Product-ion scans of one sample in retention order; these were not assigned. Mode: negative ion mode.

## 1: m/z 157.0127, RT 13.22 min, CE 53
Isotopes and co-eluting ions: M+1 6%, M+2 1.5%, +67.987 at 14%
```
{51.8989, 10}
{53.8432, 9}
{88.2109, 11}
{89.0249, 100}
```

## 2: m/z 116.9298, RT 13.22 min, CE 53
```
{71.0498, 64}
{73.0295, 65}
{86.0892, 52}
{99.9271, 100}
{116.9301, 65}
```

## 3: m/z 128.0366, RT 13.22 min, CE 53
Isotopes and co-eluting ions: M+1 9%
```
{52.6211, 51}
{54.6546, 47}
{63.9854, 53}
{128.0367, 100}
```

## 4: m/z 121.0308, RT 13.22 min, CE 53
```
{51.0488, 22}
{52.7549, 22}
{54.2368, 22}
{54.5462, 19}
{57.7493, 25}
{60.1439, 21}
{78.5278, 24}
{92.4451, 24}
{121.0310, 100}
```

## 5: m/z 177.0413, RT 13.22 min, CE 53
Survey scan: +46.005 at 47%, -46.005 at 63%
```
{59.0138, 92}
{59.1720, 74}
{66.5345, 87}
{73.5737, 87}
{81.1681, 75}
{85.3384, 93}
{96.4231, 94}
{100.3688, 91}
{132.1547, 100}
{169.3049, 99}
```

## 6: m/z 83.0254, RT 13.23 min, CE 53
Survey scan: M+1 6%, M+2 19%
```
{63.5226, 29}
{71.9477, 35}
{75.9588, 30}
{79.3363, 31}
{83.0255, 100}
```

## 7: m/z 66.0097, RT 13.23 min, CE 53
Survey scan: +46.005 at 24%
```
{64.1179, 5}
{66.0097, 100}
```

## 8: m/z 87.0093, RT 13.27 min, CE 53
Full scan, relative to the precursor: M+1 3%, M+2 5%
```
{82.0177, 20}
{87.0093, 100}
```

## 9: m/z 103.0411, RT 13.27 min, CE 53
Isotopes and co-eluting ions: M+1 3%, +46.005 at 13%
```
{56.0401, 30}
{57.0343, 28}
{59.0137, 71}
{73.0297, 73}
{103.0412, 100}
```

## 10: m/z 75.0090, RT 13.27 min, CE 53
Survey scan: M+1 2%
```
{75.0090, 100}
```

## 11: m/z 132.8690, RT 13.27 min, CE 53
```
{66.0390, 7}
{87.9804, 6}
{113.9179, 9}
{132.8694, 100}
```

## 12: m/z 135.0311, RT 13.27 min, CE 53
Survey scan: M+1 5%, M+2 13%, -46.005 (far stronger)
```
{59.0137, 12}
{71.0140, 16}
{75.0090, 100}
{89.0252, 13}
{135.0313, 40}
```

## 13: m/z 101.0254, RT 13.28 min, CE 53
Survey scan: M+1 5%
```
{59.0139, 50}
{73.0297, 100}
{91.9767, 45}
{101.0254, 65}
```

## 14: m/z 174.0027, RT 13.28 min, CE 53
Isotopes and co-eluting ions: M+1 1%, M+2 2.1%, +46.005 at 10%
```
{61.9882, 100}
{89.0249, 6}
{131.0838, 5}
```

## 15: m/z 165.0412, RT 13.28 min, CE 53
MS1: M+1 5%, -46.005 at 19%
```
{50.9724, 17}
{52.9535, 18}
{64.0370, 19}
{75.0089, 100}
{77.9793, 18}
{91.9743, 21}
{165.0412, 53}
```

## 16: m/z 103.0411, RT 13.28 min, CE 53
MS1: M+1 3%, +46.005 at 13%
```
{74.0250, 100}
{79.6216, 28}
{94.6304, 32}
{100.0657, 32}
{101.3034, 32}
```

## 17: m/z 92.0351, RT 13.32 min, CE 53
```
{60.6590, 4}
{65.1189, 5}
{66.2744, 5}
{74.0243, 5}
{92.0353, 100}
```

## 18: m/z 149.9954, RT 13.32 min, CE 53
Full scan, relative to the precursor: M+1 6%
```
{90.0245, 58}
{106.0058, 100}
{141.8903, 54}
{149.9958, 70}
```

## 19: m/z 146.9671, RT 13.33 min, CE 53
```
{57.8998, 5}
{61.9883, 100}
{87.9262, 7}
{91.9743, 9}
{136.0405, 7}
```

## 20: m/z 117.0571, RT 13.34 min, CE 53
```
{58.9368, 28}
{62.0162, 24}
{91.9744, 54}
{99.9268, 100}
```

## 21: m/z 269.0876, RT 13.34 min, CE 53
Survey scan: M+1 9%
```
{69.0911, 63}
{77.0205, 76}
{89.0252, 78}
{91.9739, 100}
{155.0236, 68}
```

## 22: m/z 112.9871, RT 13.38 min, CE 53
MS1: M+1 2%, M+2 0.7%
```
{50.8191, 5}
{52.0444, 5}
{57.3428, 5}
{60.0656, 5}
{68.9958, 100}
{69.1101, 5}
{98.4135, 6}
```

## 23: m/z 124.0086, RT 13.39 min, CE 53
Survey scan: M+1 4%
```
{54.2759, 20}
{56.3664, 20}
{56.8936, 19}
{79.9577, 100}
{81.3758, 23}
{94.6586, 21}
{98.7379, 26}
{111.5198, 21}
{124.0091, 55}
```

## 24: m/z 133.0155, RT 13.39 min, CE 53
```
{55.9896, 38}
{71.0140, 100}
{91.1027, 46}
```

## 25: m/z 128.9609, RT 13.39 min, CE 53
```
{52.6193, 56}
{58.8916, 71}
{61.1565, 67}
{84.9437, 82}
{91.9741, 100}
{94.1958, 69}
{105.3395, 57}
{108.4782, 69}
```

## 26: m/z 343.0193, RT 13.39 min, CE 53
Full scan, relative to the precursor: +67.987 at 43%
```
{79.9575, 92}
{91.9761, 80}
{174.9255, 62}
{257.0225, 58}
{275.0322, 100}
{332.0610, 57}
```

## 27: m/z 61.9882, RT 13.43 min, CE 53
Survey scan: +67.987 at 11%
```
{61.9883, 100}
```

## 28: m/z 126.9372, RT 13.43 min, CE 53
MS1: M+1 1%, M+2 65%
```
{58.3901, 32}
{59.5809, 37}
{62.2387, 31}
{70.1027, 46}
{71.9632, 33}
{72.3107, 33}
{74.8594, 32}
{82.9466, 100}
{108.1854, 41}
```

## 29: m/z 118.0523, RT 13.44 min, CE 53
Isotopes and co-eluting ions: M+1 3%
```
{71.9911, 41}
{72.0091, 67}
{74.0248, 95}
{91.9714, 56}
{91.9773, 100}
{118.0520, 43}
```

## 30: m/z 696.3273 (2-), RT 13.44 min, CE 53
```
{122.8769, 39}
{149.7698, 33}
{246.3982, 32}
{360.0454, 33}
{696.3304, 100}
```

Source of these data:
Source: Rattus norvegicus
Mass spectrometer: Thermo Q Exactive Orbitrap
Preparation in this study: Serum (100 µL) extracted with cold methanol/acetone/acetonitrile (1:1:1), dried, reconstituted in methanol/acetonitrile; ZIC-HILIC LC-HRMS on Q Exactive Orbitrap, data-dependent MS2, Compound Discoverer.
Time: 3 weeks treatment
Health: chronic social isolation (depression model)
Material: serum
Treatment: vehicle (saline)
Sample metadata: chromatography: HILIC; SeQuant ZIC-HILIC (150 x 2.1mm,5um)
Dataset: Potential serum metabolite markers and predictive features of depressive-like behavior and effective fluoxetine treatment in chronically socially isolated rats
